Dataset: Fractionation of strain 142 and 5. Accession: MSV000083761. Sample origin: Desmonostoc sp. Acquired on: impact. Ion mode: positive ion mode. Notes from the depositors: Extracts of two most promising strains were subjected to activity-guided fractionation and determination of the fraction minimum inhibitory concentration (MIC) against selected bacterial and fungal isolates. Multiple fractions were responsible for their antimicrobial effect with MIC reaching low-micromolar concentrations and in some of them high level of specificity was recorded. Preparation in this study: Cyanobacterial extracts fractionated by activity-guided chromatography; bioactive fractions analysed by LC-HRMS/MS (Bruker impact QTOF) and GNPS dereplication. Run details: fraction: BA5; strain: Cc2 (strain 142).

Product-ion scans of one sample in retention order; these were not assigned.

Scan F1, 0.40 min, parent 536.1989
178.948 (12)
196.962 (5)
238.069 (5)
332.149 (11)
333.148 (6)
334.163 (100)
335.167 (29)
336.182 (16)
375.191 (4)
412.177 (7)
458.186 (16)
459.192 (4)
460.199 (17)

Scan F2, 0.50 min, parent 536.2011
178.948 (22)
221.968 (4)
332.149 (22)
333.159 (6)
334.164 (100)
335.167 (29)
336.180 (22)
352.171 (6)
375.190 (5)
412.179 (8)
414.194 (9)
458.185 (12)
459.193 (7)
460.197 (11)

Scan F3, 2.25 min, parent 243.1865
95.087 (5)
102.092 (97)
103.097 (6)
120.084 (3)
123.118 (40)
124.121 (6)
128.109 (8)
143.096 (3)
145.052 (34)
162.079 (12)
162.975 (4)
163.974 (5)
166.925 (3)
184.172 (4)
193.141 (21)
202.111 (100)
203.115 (15)
204.115 (5)

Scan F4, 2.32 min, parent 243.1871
95.084 (5)
102.092 (100)
103.094 (5)
123.119 (42)
128.108 (9)
145.053 (37)
162.078 (15)
162.976 (7)
163.981 (8)
184.173 (7)
193.141 (14)
194.142 (7)
202.111 (94)
203.116 (5)

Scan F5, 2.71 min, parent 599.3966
123.118 (4)
184.173 (13)
216.126 (16)
298.208 (11)
385.268 (7)
443.836 (4)
499.308 (4)
599.396 (100)

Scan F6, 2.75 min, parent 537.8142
178.948 (13)
196.957 (7)
238.070 (7)
334.163 (100)
335.167 (33)
336.178 (23)
352.176 (8)
412.181 (7)
414.194 (7)
458.188 (10)
459.190 (5)
460.207 (17)
461.206 (6)

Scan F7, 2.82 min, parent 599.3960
102.092 (2)
184.172 (18)
216.126 (11)
298.207 (12)
385.274 (7)
443.836 (2)
499.310 (2)
599.399 (100)

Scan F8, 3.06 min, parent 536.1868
178.949 (12)
278.098 (7)
332.151 (14)
333.155 (6)
334.164 (100)
335.166 (15)
336.178 (16)
352.170 (8)
412.177 (5)
457.823 (6)
458.182 (12)
460.201 (17)

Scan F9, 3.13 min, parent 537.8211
178.950 (14)
278.092 (6)
334.165 (100)
335.170 (32)
336.178 (19)
379.847 (7)
380.849 (6)
412.180 (6)
414.193 (6)
458.185 (16)
459.197 (6)
459.809 (5)
460.199 (18)
462.213 (11)

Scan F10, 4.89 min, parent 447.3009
141.166 (7)
149.025 (71)
445.282 (5)
447.298 (100)

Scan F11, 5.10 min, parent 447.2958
141.168 (5)
149.025 (70)
150.031 (4)
445.283 (4)
447.299 (100)

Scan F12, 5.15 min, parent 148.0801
103.055 (100)
104.059 (15)
105.071 (5)
105.982 (2)
108.018 (3)
116.911 (4)
131.051 (59)
132.053 (11)
134.921 (5)
136.917 (2)
148.080 (3)

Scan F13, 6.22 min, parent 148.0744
102.047 (4)
103.055 (100)
104.059 (12)
105.070 (9)
130.068 (3)
131.051 (65)
132.055 (11)
134.921 (3)

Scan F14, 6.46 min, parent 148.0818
90.006 (3)
102.049 (2)
103.055 (100)
104.059 (14)
105.070 (9)
108.018 (4)
116.910 (3)
131.051 (75)
132.054 (7)
134.921 (4)

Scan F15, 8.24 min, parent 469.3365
133.089 (4)
166.097 (4)
329.185 (5)
469.335 (100)

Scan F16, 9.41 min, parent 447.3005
149.025 (41)
167.035 (4)
445.290 (5)
447.299 (100)

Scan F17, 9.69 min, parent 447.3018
141.163 (4)
149.026 (52)
150.030 (4)
445.281 (5)
447.300 (100)

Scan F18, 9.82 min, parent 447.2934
141.164 (11)
149.025 (100)
150.029 (10)
167.036 (11)

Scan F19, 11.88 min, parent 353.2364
227.924 (6)
228.933 (8)
255.918 (16)
273.930 (15)
353.235 (100)

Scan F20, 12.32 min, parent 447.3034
149.026 (50)
167.038 (7)
337.037 (3)
445.284 (6)
447.300 (100)

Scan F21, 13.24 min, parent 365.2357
117.091 (5)
306.247 (19)
365.236 (100)

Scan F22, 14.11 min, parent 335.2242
102.092 (11)
123.118 (10)
179.963 (5)
193.142 (10)
202.109 (7)
335.225 (100)

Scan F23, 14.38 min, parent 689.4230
195.141 (5)
282.098 (8)
283.098 (8)
343.160 (39)
344.164 (19)
345.163 (100)
346.165 (20)
347.158 (20)
361.170 (24)
362.179 (11)
363.172 (61)
364.178 (12)
365.170 (15)
381.178 (9)
383.179 (9)
401.188 (17)
687.426 (9)
689.425 (19)

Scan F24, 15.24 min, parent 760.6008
184.076 (100)
185.080 (6)
469.336 (4)
723.599 (5)
724.602 (3)
760.594 (26)

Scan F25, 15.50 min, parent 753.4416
365.233 (6)
366.240 (2)
367.252 (100)
368.255 (19)
369.257 (3)
409.180 (12)
410.180 (2)

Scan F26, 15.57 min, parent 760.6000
184.076 (100)
185.076 (2)
723.596 (4)
760.595 (24)

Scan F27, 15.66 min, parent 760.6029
184.076 (100)
315.196 (3)
469.335 (8)
760.596 (25)

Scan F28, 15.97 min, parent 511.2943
434.175 (5)
469.332 (10)
511.294 (100)

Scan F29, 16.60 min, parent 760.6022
184.076 (100)
185.081 (4)
760.596 (22)

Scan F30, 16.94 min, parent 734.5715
184.076 (100)
185.081 (6)
734.580 (22)

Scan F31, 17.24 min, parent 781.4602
721.439 (50)
722.442 (20)
723.443 (3)
781.460 (100)

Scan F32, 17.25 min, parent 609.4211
123.045 (13)
137.062 (10)
163.078 (21)
177.094 (39)
191.110 (13)
219.142 (6)
275.205 (100)
276.208 (19)
287.205 (28)
288.209 (6)
343.269 (16)
397.242 (5)
437.276 (6)
451.294 (8)
465.306 (6)
549.401 (96)
550.406 (42)
551.410 (7)

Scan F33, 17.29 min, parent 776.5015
177.096 (5)
275.204 (21)
276.207 (3)
287.209 (4)
343.272 (3)
549.402 (100)
550.405 (36)
551.407 (7)

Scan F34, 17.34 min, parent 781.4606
721.437 (48)
722.442 (18)
723.446 (4)
781.460 (100)

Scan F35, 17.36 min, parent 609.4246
123.046 (17)
137.061 (8)
163.078 (20)
177.095 (36)
191.111 (15)
219.140 (6)
245.158 (6)
275.206 (100)
276.210 (21)
287.206 (33)
288.209 (7)
343.267 (12)
397.244 (7)
451.294 (9)
465.312 (6)
549.402 (94)
550.405 (44)
551.409 (6)

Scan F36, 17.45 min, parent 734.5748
184.077 (100)
185.079 (8)
734.585 (21)

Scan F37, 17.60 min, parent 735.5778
184.077 (100)
185.080 (9)
735.579 (12)

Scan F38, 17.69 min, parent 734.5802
184.077 (100)
185.078 (7)
734.581 (20)

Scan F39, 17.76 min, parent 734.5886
184.076 (100)

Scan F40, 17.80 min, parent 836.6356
184.076 (100)
836.626 (25)

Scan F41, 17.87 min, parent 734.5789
184.076 (100)
185.079 (6)
734.578 (23)

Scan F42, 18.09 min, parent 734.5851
184.077 (100)
185.081 (8)
349.239 (4)
734.581 (23)

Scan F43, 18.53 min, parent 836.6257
184.077 (100)
185.081 (4)
836.629 (37)

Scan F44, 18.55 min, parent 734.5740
184.076 (100)
185.078 (5)
734.577 (20)

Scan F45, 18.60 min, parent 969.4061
453.180 (1)
539.219 (1)
540.221 (1)
625.252 (1)
711.289 (1)
797.331 (2)
883.361 (2)
884.375 (1)
969.407 (100)

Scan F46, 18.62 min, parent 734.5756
184.077 (100)
185.081 (6)
734.581 (24)

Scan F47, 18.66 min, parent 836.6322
184.076 (100)
185.080 (7)
836.630 (32)

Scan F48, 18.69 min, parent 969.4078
367.143 (1)
453.184 (1)
539.216 (2)
625.255 (2)
711.299 (2)
797.329 (1)
883.369 (2)
969.407 (100)

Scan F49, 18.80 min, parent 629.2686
542.229 (4)
551.236 (100)
552.240 (37)
553.239 (5)
568.235 (7)
569.246 (9)
579.233 (14)
580.227 (5)
611.256 (56)
612.260 (26)
613.265 (4)
627.311 (5)
629.269 (79)

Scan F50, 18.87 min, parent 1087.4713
1087.471 (100)
1087.598 (3)

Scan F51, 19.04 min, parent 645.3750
348.152 (2)
349.150 (12)
349.241 (19)
350.155 (5)
350.243 (8)
351.153 (100)
351.254 (3)
352.156 (18)
353.147 (30)
354.146 (2)
366.160 (3)
367.163 (8)
368.165 (3)
369.164 (20)
370.167 (5)
371.156 (6)
643.376 (6)
645.376 (20)

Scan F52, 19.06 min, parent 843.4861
236.997 (2)
293.022 (4)
313.278 (2)
387.209 (3)
459.230 (2)
493.239 (4)
515.325 (6)
516.325 (4)
531.254 (4)
546.263 (3)
547.262 (8)
548.267 (3)
549.266 (100)
550.266 (31)
551.263 (28)
552.266 (5)
843.497 (5)

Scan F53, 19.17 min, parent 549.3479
225.112 (5)
237.150 (1)
347.225 (16)
348.228 (5)
349.240 (3)
547.363 (8)
549.348 (100)

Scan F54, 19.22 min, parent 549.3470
223.096 (2)
225.115 (7)
347.224 (18)
348.226 (4)
349.233 (1)
547.331 (4)
547.365 (6)
549.347 (100)

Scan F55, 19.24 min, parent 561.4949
193.123 (2)
209.117 (2)
237.116 (4)
293.252 (2)
307.267 (3)
321.282 (3)
347.222 (2)
349.240 (3)
377.344 (2)
391.362 (3)
405.374 (2)
543.482 (5)
544.486 (2)
559.342 (5)
561.494 (100)

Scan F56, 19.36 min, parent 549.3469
225.110 (3)
347.228 (12)
348.224 (3)
547.364 (8)
549.347 (100)

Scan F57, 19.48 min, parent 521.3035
97.030 (8)
109.102 (7)
127.041 (9)
176.972 (10)
233.036 (7)
239.241 (65)
240.243 (7)
311.033 (21)
313.281 (100)
314.282 (13)
331.291 (8)
386.210 (7)
387.213 (18)
388.214 (8)
389.209 (12)
475.327 (7)
519.340 (27)
521.307 (9)

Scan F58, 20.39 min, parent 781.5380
133.086 (1)
146.983 (1)
184.076 (2)
273.184 (1)
291.200 (1)
305.249 (1)
313.278 (4)
599.508 (2)
723.499 (4)
724.514 (1)
781.538 (100)

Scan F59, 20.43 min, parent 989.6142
987.600 (4)
989.615 (100)

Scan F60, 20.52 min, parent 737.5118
184.077 (15)
185.078 (3)
735.583 (4)
737.511 (100)
